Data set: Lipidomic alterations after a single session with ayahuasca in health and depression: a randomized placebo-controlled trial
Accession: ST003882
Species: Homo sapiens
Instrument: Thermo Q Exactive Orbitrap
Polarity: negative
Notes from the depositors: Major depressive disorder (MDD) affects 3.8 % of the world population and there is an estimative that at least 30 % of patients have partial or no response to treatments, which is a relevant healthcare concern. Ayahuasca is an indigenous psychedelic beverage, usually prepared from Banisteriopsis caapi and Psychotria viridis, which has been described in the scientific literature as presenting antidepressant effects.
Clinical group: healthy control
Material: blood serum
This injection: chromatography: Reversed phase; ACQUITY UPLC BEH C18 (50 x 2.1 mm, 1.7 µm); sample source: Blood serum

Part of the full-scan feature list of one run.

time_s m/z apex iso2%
629 675.347 1.7e5 -
629 336.952 3.8e5 -
629 465.352 2.0e5 -
630 418.968 4.0e5 -
630 765.341 3.7e5 -
630 268.902 3.2e5 -
630 316.925 2.9e5 -
630 235.954 2.7e5 -
630 276.959 2.6e5 -
630 287.045 2.5e5 -
630 203.983 2.2e5 -
630 195.933 2.1e5 -
631 315.927 4.4e5 -
631 312.899 4.0e5 -
631 550.840 3.6e5 -
631 492.962 3.6e5 -
631 465.335 3.3e5 -
631 350.850 3.3e5 -
631 332.884 3.3e5 -
631 790.560 3.1e5 -
631 711.343 3.1e5 -
631 733.566 3.0e5 -
631 418.955 2.6e5 -
631 371.869 2.0e5 -
631 287.912 2.0e5 -
631 592.921 3.2e5 -
631 357.192 2.6e5 -
631 257.103 2.3e5 -
631 323.221 2.3e5 -
631 465.574 1.9e5 -
631 124.848 1.9e5 -
632 603.252 4.5e5 -
632 271.119 2.5e5 -
632 254.907 2.1e5 -
633 291.008 4.5e5 -
633 526.332 3.6e5 -
633 925.630 3.1e5 -
633 469.311 2.5e5 -
633 447.333 2.4e5 -
633 360.879 2.4e5 -
633 629.301 2.1e5 -
633 141.011 4.5e5 -
633 375.894 4.2e5 -
633 549.525 3.8e5 -
633 334.993 3.3e5 -
633 472.917 3.2e5 -
633 547.261 3.1e5 -
633 415.887 2.9e5 -
633 376.892 2.9e5 -
633 174.992 2.6e5 -
633 621.002 2.5e5 -
633 389.182 2.5e5 -
633 334.939 2.5e5 -
633 269.013 2.1e5 -
634 621.208 3.3e5 -
634 712.305 3.0e5 -
634 727.282 1.9e5 -
635 621.474 4.1e5 -
635 196.994 4.1e5 -
635 437.276 2.8e5 -
635 441.018 2.3e5 -
635 522.240 2.2e5 -
636 561.453 3.6e5 -
636 471.282 2.9e5 -
636 407.282 2.7e5 -
636 396.983 4.2e5 -
636 314.981 3.3e5 -
636 328.959 3.2e5 -
636 686.569 2.9e5 -
636 717.338 2.5e5 -
636 487.291 2.2e5 -
637 445.258 3.9e5 -
637 353.930 3.9e5 -
637 567.378 3.5e5 -
637 675.348 2.9e5 -
637 415.234 2.8e5 -
637 612.367 2.7e5 -
637 375.203 2.7e5 -
637 257.052 2.5e5 -
637 287.912 2.4e5 -
638 545.458 3.6e5 -
638 442.980 3.4e5 -
638 496.891 3.3e5 -
638 372.886 3.2e5 -
638 216.004 3.0e5 -
638 378.985 3.0e5 -
638 413.221 2.8e5 -
638 534.821 2.8e5 -
638 667.317 3.8e5 -
638 689.558 3.5e5 -
638 268.902 3.1e5 -
638 216.989 2.5e5 -
638 239.129 2.4e5 -
638 319.034 2.3e5 -
638 358.962 2.2e5 -
639 674.350 4.7e5 -
639 870.614 2.0e5 -
640 478.934 4.5e5 -
640 290.884 3.5e5 -
640 275.971 2.3e5 -
640 187.098 2.0e5 -
641 724.288 4.7e5 -
641 769.367 4.1e5 -
641 711.304 3.7e5 -
641 440.950 3.4e5 -
641 304.964 3.0e5 -
641 703.660 2.9e5 -
641 140.972 2.3e5 -
641 194.940 2.0e5 -
641 141.011 4.7e5 -
641 693.339 3.4e5 -
641 484.312 3.0e5 -
641 709.346 2.7e5 -
641 547.296 2.6e5 -
641 751.305 2.6e5 -
641 449.098 2.1e5 -
642 874.304 3.4e5 -
642 183.033 3.0e5 -
642 252.979 2.5e5 -
642 209.969 2.5e5 -
642 807.335 2.3e5 -
643 478.986 2.4e5 -
643 625.505 2.0e5 -
643 574.966 4.7e5 -
643 705.676 4.0e5 -
643 416.976 3.8e5 -
643 763.512 3.7e5 -
643 396.877 3.6e5 -
643 301.011 3.4e5 -
643 517.301 3.3e5 -
643 373.011 3.0e5 -
643 689.310 2.3e5 -
643 217.086 2.1e5 -
644 839.326 3.3e5 -
644 466.471 3.2e5 -
644 900.595 3.0e5 -
644 334.939 2.9e5 -
644 255.961 1.8e5 -
645 448.997 4.8e5 -
645 172.142 2.7e5 -
645 592.922 2.6e5 -
645 323.221 2.3e5 -
645 660.346 2.1e5 -
646 500.916 3.4e5 -
646 572.823 2.8e5 -
646 378.985 2.1e5 -
646 217.012 3.7e5 -
646 416.942 3.3e5 -
646 447.333 2.6e5 -
646 376.891 2.3e5 -
646 674.925 2.2e5 -
646 715.396 2.1e5 -
646 512.855 2.1e5 -
646 199.134 2.1e5 -
647 873.303 4.2e5 -
647 355.011 3.5e5 -
647 749.703 2.9e5 -
647 216.989 2.6e5 -
647 113.061 2.6e5 -
647 204.000 2.4e5 -
647 897.347 2.4e5 -
647 598.939 2.2e5 -
648 216.918 2.6e5 -
648 285.271 2.5e5 -
648 358.962 2.4e5 -
648 639.265 2.3e5 -
648 761.702 2.1e5 -
649 438.967 3.4e5 -
649 276.959 3.1e5 -
649 464.016 3.1e5 -
649 433.208 2.8e5 -
649 410.408 2.1e5 -
649 305.161 1.9e5 -
650 556.857 3.3e5 -
650 651.247 1.9e5 -
651 227.129 2.9e5 -
651 440.949 2.7e5 -
651 285.207 2.2e5 -
651 254.907 2.1e5 -
651 738.508 4.4e5 -
651 759.404 3.3e5 -
651 315.181 2.6e5 -
651 803.749 2.4e5 -
651 338.240 2.4e5 -
652 224.023 3.8e5 -
652 350.850 3.2e5 -
652 328.885 2.7e5 -
652 203.983 2.3e5 -
653 259.119 3.1e5 -
653 309.205 2.5e5 -
653 764.524 2.2e5 -
653 304.964 2.0e5 -
653 745.709 3.3e5 -
653 184.098 1.8e5 -
654 351.221 4.6e5 -
654 747.723 4.1e5 -
654 300.081 3.4e5 -
654 655.508 3.2e5 -
654 389.291 2.2e5 -
654 141.062 2.1e5 -
654 561.327 1.7e5 -
655 302.999 3.6e5 -
655 202.030 3.3e5 -
655 791.749 3.3e5 -
655 605.463 2.8e5 -
655 198.975 2.2e5 -
656 297.008 3.3e5 -
656 301.078 2.6e5 -
656 217.088 2.1e5 -
656 529.463 3.5e5 -
656 419.266 2.4e5 -
657 257.052 3.0e5 -
657 125.043 2.8e5 -
658 437.436 3.8e5 -
658 456.935 3.1e5 -
658 489.271 2.4e5 -
658 408.870 1.9e5 -
658 544.287 3.5e5 -
658 287.114 2.8e5 -
658 172.142 2.6e5 -
658 287.045 2.3e5 -
658 447.272 2.2e5 -
658 174.992 1.9e5 -
659 925.810 4.2e5 -
659 631.508 3.3e5 -
659 290.884 2.4e5 -
659 151.040 2.1e5 -
659 200.174 1.8e5 -
660 531.284 3.7e5 -
660 417.323 3.4e5 -
660 365.137 2.5e5 -
660 438.979 2.4e5 -
661 684.597 3.8e5 -
661 643.556 2.2e5 -
661 440.950 1.9e5 -
661 275.026 2.7e5 -
661 457.245 2.1e5 -
661 483.001 2.1e5 -
662 746.514 4.1e5 -
662 680.620 3.3e5 -
662 227.129 2.7e5 -
662 303.145 2.4e5 -
662 204.000 2.1e5 -
663 549.365 3.3e5 -
663 919.568 2.7e5 -
663 351.252 2.5e5 -
663 834.547 2.5e5 -
663 319.176 2.3e5 -
663 378.985 2.2e5 -
663 367.285 1.8e5 -
664 394.978 4.2e5 -
664 478.934 2.8e5 -
664 255.124 2.7e5 -
664 361.187 2.7e5 -
664 101.061 2.5e5 -
665 839.575 4.3e5 -
665 789.770 3.4e5 -
665 285.271 3.0e5 -
665 457.281 2.8e5 -
665 503.287 2.6e5 -
665 301.078 1.8e5 -
666 141.011 4.1e5 -
666 689.558 2.5e5 -
666 854.537 1.9e5 -
666 714.508 3.7e5 -
666 266.152 2.4e5 -
666 395.389 2.2e5 -
667 708.652 4.7e5 -
667 473.279 3.1e5 -
667 891.511 2.4e5 -
668 327.145 2.7e5 -
668 377.967 2.2e5 -
668 702.597 3.4e5 -
668 1006.582 3.0e5 -
668 264.161 2.1e5 -
669 981.562 4.5e5 -
669 141.023 4.3e5 -
669 1003.553 4.3e5 63
669 914.559 3.9e5 -
669 172.142 2.3e5 -
669 831.818 2.3e5 -
669 391.198 2.3e5 -
669 375.239 2.2e5 -
669 333.192 2.0e5 -
669 133.992 1.9e5 -
669 150.002 1.9e5 -
670 217.014 4.7e5 -
670 951.563 2.9e5 -
671 196.994 2.1e5 -
671 875.571 4.2e5 -
671 1003.606 3.6e5 -
671 1076.594 2.9e5 -
671 982.562 2.7e5 -
671 429.250 2.6e5 -
671 383.143 2.3e5 -
671 151.040 2.0e5 -
672 591.573 2.2e5 -
672 273.098 1.8e5 -
673 747.583 4.0e5 -
673 962.554 3.2e5 -
673 643.555 2.7e5 -
673 1066.548 2.5e5 -
673 519.150 2.4e5 -
673 419.240 2.2e5 -
673 760.763 4.2e5 -
673 592.612 3.9e5 -
673 469.029 3.5e5 -
673 1007.584 3.2e5 -
673 479.484 3.2e5 -
673 224.023 2.6e5 -
673 387.166 2.5e5 -
673 415.197 2.5e5 -
673 127.040 2.1e5 -
673 139.076 2.1e5 -
673 591.319 1.9e5 -
673 102.851 1.7e5 -
674 457.246 2.8e5 -
674 491.249 2.0e5 -
675 881.622 4.4e5 -
675 925.577 4.1e5 -
675 280.979 2.7e5 -
675 1113.566 2.6e5 -
675 1004.609 2.5e5 -
675 355.011 2.5e5 -
675 835.617 2.3e5 -
675 199.053 2.1e5 -
675 203.030 1.7e5 -
675 101.061 2.7e5 -
675 383.281 2.2e5 -
675 141.062 2.1e5 -
675 445.208 1.9e5 -
676 362.982 3.4e5 -
676 842.592 3.3e5 -
676 873.587 3.0e5 -
676 209.969 2.4e5 -
676 385.224 2.3e5 -
677 905.584 4.3e5 -
677 802.811 3.5e5 -
677 211.098 1.8e5 -
678 963.552 3.8e5 -
678 204.000 2.7e5 -
678 343.140 2.5e5 -
678 1075.593 3.6e5 -
678 459.328 3.6e5 -
678 871.593 3.2e5 -
678 801.553 2.9e5 -
678 285.026 2.5e5 -
678 428.581 1.7e5 -
679 216.994 4.4e5 -
679 141.012 2.6e5 -
679 300.081 2.4e5 -
680 807.622 2.7e5 -
680 670.576 2.6e5 -
680 591.319 2.3e5 -
680 360.016 2.1e5 -
680 102.850 2.1e5 -
680 1111.569 2.0e5 -
680 423.180 1.9e5 -
681 521.530 3.9e5 -
681 523.256 3.4e5 -
681 977.922 3.3e5 -
681 116.929 2.5e5 -
681 843.854 4.1e5 -
681 141.022 3.8e5 -
681 859.617 3.6e5 -
681 756.568 3.1e5 -
681 509.354 2.8e5 -
681 101.061 2.6e5 -
682 806.618 4.5e5 -
682 280.979 3.9e5 -
682 329.233 2.1e5 -
683 350.948 4.0e5 -
683 621.002 3.3e5 -
683 531.318 3.0e5 -
683 358.962 2.9e5 -
683 411.179 2.5e5 -
683 419.265 2.2e5 -
683 401.255 2.2e5 -
683 150.002 2.1e5 -
683 699.615 4.6e5 -
683 849.631 4.5e5 -
683 800.556 3.7e5 -
683 311.259 2.1e5 -
683 668.603 2.0e5 -
683 231.087 1.8e5 -
684 419.228 4.4e5 -
684 309.174 4.1e5 -
684 447.271 2.5e5 -
684 144.111 2.3e5 -
684 307.095 2.0e5 -
684 423.421 1.9e5 -
685 475.175 2.9e5 -
685 457.999 2.8e5 -
685 501.307 2.0e5 -
686 276.959 3.9e5 -
686 885.900 3.2e5 -
686 216.918 1.7e5 -
686 479.323 2.5e5 -
686 391.234 2.1e5 -
686 355.011 1.8e5 -
